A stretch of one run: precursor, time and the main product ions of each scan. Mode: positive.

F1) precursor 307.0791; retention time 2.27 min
mz: 84.0466 | rel_int: 0.09
mz: 97.0271 | rel_int: 0.16
mz: 120.0784 | rel_int: 0.14
mz: 130.0855 | rel_int: 0.12
mz: 132.0842 | rel_int: 0.09
mz: 135.0299 | rel_int: 0.12
mz: 136.0608 | rel_int: 0.88
mz: 152.0573 | rel_int: 1.00
mz: 159.1105 | rel_int: 0.08
mz: 175.1193 | rel_int: 0.09
mz: 183.1437 | rel_int: 0.09
mz: 188.0751 | rel_int: 0.08
mz: 215.1387 | rel_int: 0.10
mz: 290.1124 | rel_int: 0.10

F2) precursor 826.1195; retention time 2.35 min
mz: 146.0568 | rel_int: 0.05
mz: 188.0712 | rel_int: 0.45
mz: 189.0794 | rel_int: 0.04
mz: 205.0965 | rel_int: 0.12
mz: 206.0996 | rel_int: 0.07
mz: 622.0283 | rel_int: 1.00
mz: 623.0336 | rel_int: 0.10
mz: 624.0242 | rel_int: 0.02

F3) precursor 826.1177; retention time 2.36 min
mz: 188.0701 | rel_int: 0.57
mz: 189.0753 | rel_int: 0.09
mz: 204.0932 | rel_int: 0.03
mz: 205.0975 | rel_int: 0.20
mz: 206.0837 | rel_int: 0.04
mz: 209.0921 | rel_int: 0.03
mz: 621.8500 | rel_int: 0.03
mz: 621.9124 | rel_int: 0.03
mz: 622.0323 | rel_int: 1.00
mz: 623.0292 | rel_int: 0.13

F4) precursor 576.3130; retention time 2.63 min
mz: 130.0859 | rel_int: 0.16
mz: 147.1105 | rel_int: 0.24
mz: 168.0668 | rel_int: 0.11
mz: 191.1178 | rel_int: 0.37
mz: 216.1348 | rel_int: 0.10
mz: 219.1109 | rel_int: 0.29
mz: 226.1560 | rel_int: 0.22
mz: 244.1660 | rel_int: 1.00
mz: 245.1650 | rel_int: 0.15
mz: 262.1151 | rel_int: 0.11
mz: 296.1609 | rel_int: 0.14
mz: 313.1911 | rel_int: 0.14
mz: 358.2100 | rel_int: 0.16
mz: 576.3141 | rel_int: 0.26

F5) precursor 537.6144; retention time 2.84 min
mz: 162.0567 | rel_int: 0.64
mz: 190.0507 | rel_int: 0.56
mz: 191.0522 | rel_int: 0.06
mz: 208.0601 | rel_int: 1.00
mz: 209.0655 | rel_int: 0.14
mz: 231.1046 | rel_int: 0.07
mz: 282.0300 | rel_int: 0.11
mz: 330.2003 | rel_int: 0.08
mz: 440.2613 | rel_int: 0.09
mz: 441.2504 | rel_int: 0.05
mz: 453.0604 | rel_int: 0.84
mz: 454.0661 | rel_int: 0.26
mz: 471.0717 | rel_int: 0.22
mz: 472.0811 | rel_int: 0.05

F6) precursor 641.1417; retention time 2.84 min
mz: 162.0548 | rel_int: 0.17
mz: 163.0593 | rel_int: 0.03
mz: 190.0503 | rel_int: 0.21
mz: 191.0533 | rel_int: 0.03
mz: 208.0593 | rel_int: 1.00
mz: 209.0627 | rel_int: 0.17
mz: 230.0426 | rel_int: 0.54
mz: 231.0417 | rel_int: 0.04
mz: 437.0809 | rel_int: 0.03
mz: 453.0602 | rel_int: 0.54
mz: 454.0593 | rel_int: 0.14
mz: 455.0616 | rel_int: 0.05
mz: 471.0708 | rel_int: 0.09
mz: 472.0735 | rel_int: 0.03

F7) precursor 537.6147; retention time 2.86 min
mz: 162.0543 | rel_int: 0.46
mz: 163.0569 | rel_int: 0.11
mz: 190.0502 | rel_int: 0.31
mz: 208.0621 | rel_int: 1.00
mz: 209.0623 | rel_int: 0.16
mz: 264.0172 | rel_int: 0.07
mz: 282.0295 | rel_int: 0.16
mz: 296.1290 | rel_int: 0.07
mz: 330.2028 | rel_int: 0.14
mz: 440.2634 | rel_int: 0.07
mz: 453.0601 | rel_int: 0.81
mz: 454.0640 | rel_int: 0.14
mz: 455.0622 | rel_int: 0.08
mz: 471.0737 | rel_int: 0.14

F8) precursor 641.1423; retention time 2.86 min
mz: 162.0546 | rel_int: 0.19
mz: 190.0482 | rel_int: 0.22
mz: 208.0606 | rel_int: 1.00
mz: 209.0645 | rel_int: 0.11
mz: 230.0425 | rel_int: 0.43
mz: 316.1575 | rel_int: 0.03
mz: 403.2219 | rel_int: 0.03
mz: 437.0940 | rel_int: 0.03
mz: 437.2195 | rel_int: 0.03
mz: 453.0604 | rel_int: 0.54
mz: 454.0680 | rel_int: 0.09
mz: 455.0623 | rel_int: 0.03
mz: 460.3174 | rel_int: 0.03
mz: 471.0706 | rel_int: 0.09

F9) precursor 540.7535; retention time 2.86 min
mz: 162.0567 | rel_int: 0.43
mz: 187.1089 | rel_int: 0.07
mz: 190.0516 | rel_int: 0.46
mz: 191.0574 | rel_int: 0.09
mz: 208.0605 | rel_int: 1.00
mz: 209.0661 | rel_int: 0.08
mz: 282.0214 | rel_int: 0.11
mz: 403.2328 | rel_int: 0.08
mz: 440.2574 | rel_int: 0.11
mz: 453.0594 | rel_int: 0.66
mz: 454.0625 | rel_int: 0.21
mz: 460.3119 | rel_int: 0.08
mz: 474.2658 | rel_int: 0.08
mz: 539.2370 | rel_int: 0.09

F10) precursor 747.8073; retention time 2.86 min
mz: 162.0553 | rel_int: 0.13
mz: 190.0479 | rel_int: 0.16
mz: 208.0608 | rel_int: 1.00
mz: 209.0623 | rel_int: 0.09
mz: 210.0707 | rel_int: 0.02
mz: 231.0968 | rel_int: 0.02
mz: 244.1259 | rel_int: 0.02
mz: 437.2282 | rel_int: 0.09
mz: 437.7271 | rel_int: 0.04
mz: 440.2510 | rel_int: 0.03
mz: 453.0612 | rel_int: 0.23
mz: 460.3123 | rel_int: 0.08
mz: 471.0722 | rel_int: 0.06
mz: 660.1166 | rel_int: 0.04

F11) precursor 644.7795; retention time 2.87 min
mz: 162.0547 | rel_int: 0.16
mz: 190.0513 | rel_int: 0.16
mz: 208.0609 | rel_int: 0.83
mz: 209.0652 | rel_int: 0.09
mz: 212.1051 | rel_int: 0.04
mz: 230.0410 | rel_int: 1.00
mz: 231.0464 | rel_int: 0.11
mz: 437.0899 | rel_int: 0.04
mz: 437.2386 | rel_int: 0.06
mz: 453.0592 | rel_int: 0.17
mz: 454.0633 | rel_int: 0.10
mz: 455.0636 | rel_int: 0.03
mz: 460.3174 | rel_int: 0.05
mz: 472.0793 | rel_int: 0.03

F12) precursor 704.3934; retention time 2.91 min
mz: 128.0702 | rel_int: 0.06
mz: 159.1130 | rel_int: 0.09
mz: 162.0557 | rel_int: 0.08
mz: 169.0752 | rel_int: 0.07
mz: 175.1216 | rel_int: 0.12
mz: 187.1041 | rel_int: 0.10
mz: 190.0497 | rel_int: 0.06
mz: 208.0649 | rel_int: 0.13
mz: 214.1261 | rel_int: 0.06
mz: 234.0952 | rel_int: 0.08
mz: 276.1667 | rel_int: 0.15
mz: 405.2018 | rel_int: 0.07
mz: 702.4278 | rel_int: 0.07
mz: 704.3926 | rel_int: 1.00

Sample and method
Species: Mus musculus
Acquired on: maXis
Preparation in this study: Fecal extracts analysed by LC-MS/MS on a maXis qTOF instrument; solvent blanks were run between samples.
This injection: treatment: antibiotics (ampicillin, vancomycin, neomycin, metronidazole) and bile acid gavage; time: before antibiotics; method: maXis qTOF, LC-MS/MS; material: feces
Project: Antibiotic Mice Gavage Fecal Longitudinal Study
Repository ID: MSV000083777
